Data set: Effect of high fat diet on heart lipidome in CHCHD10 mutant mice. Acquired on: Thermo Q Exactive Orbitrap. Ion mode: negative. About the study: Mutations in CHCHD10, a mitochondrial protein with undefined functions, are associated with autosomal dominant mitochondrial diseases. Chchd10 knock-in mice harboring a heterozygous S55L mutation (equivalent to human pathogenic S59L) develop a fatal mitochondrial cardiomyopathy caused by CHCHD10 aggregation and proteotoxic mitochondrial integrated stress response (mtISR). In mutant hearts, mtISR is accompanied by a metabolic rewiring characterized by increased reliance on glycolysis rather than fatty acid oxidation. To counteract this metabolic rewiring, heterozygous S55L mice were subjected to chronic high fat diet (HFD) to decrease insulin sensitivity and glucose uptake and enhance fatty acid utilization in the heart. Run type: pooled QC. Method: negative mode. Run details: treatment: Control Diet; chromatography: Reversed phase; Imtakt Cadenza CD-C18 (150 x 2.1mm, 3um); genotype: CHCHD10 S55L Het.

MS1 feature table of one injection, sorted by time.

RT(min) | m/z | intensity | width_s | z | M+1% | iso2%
14.84 | 1589.0593 | 1.3e5 | 6 | - | - | -
14.85 | 904.5308 | 1.1e5 | 8 | - | - | -
14.85 | 986.4818 | 8.2e4 | 7 | - | - | -
14.85 | 242.1759 | 8.0e4 | 3 | - | - | -
14.87 | 868.5293 | 5.9e5 | 9 | 1 | 65 | 15
14.87 | 818.5377 | 2.1e5 | 9 | - | - | -
14.87 | 1590.0592 | 1.1e5 | 5 | - | - | -
14.87 | 941.6223 | 9.1e4 | 7 | - | - | -
14.87 | 741.5276 | 8.5e4 | 5 | - | - | -
14.88 | 936.5311 | 2.0e5 | 16 | - | - | -
14.88 | 1054.5213 | 1.2e5 | 6 | - | - | -
14.88 | 965.5382 | 1.1e5 | 7 | - | - | -
14.88 | 930.5004 | 1.0e5 | 10 | - | - | -
14.90 | 998.4903 | 1.8e5 | 6 | - | - | -
14.90 | 792.5158 | 1.3e5 | 9 | - | - | -
14.91 | 817.5346 | 4.8e5 | 11 | - | - | -
14.91 | 721.4942 | 1.1e5 | 4 | - | - | -
14.92 | 964.5374 | 1.8e5 | 8 | - | - | -
14.92 | 1002.5081 | 1.6e5 | 5 | 1 | 86 | -
14.92 | 903.5300 | 1.5e5 | 4 | - | - | -
14.92 | 921.5573 | 1.3e5 | 8 | - | - | -
14.92 | 650.9482 | 8.2e4 | 6 | - | - | -
14.93 | 908.5176 | 2.5e5 | 16 | - | - | -
14.93 | 695.4652 | 2.1e5 | 6 | - | - | -
14.93 | 791.5426 | 2.0e5 | 10 | - | - | -
14.94 | 920.5534 | 4.5e5 | 13 | - | - | -
14.94 | 934.5203 | 3.7e5 | 13 | - | - | -
14.94 | 212.6427 | 2.4e5 | 11 | - | - | -
14.94 | 832.5491 | 1.0e5 | 5 | - | - | -
14.95 | 980.5173 | 3.6e5 | 13 | 1 | 63 | 30
14.95 | 1048.5045 | 2.0e5 | 9 | - | - | -
14.95 | 992.6410 | 1.9e5 | 11 | - | - | -
14.95 | 830.4942 | 1.7e5 | 12 | 1 | 71 | -
14.95 | 740.5204 | 1.4e5 | 5 | - | - | -
14.96 | 790.5401 | 4.0e5 | 7 | - | - | -
14.96 | 988.5416 | 1.3e5 | 8 | - | - | -
14.97 | 986.5342 | 4.9e5 | 16 | - | - | -
14.97 | 850.4914 | 2.2e5 | 4 | - | - | -
14.97 | 696.4685 | 1.3e5 | 8 | - | - | -
14.97 | 989.4898 | 1.2e5 | 4 | - | - | -
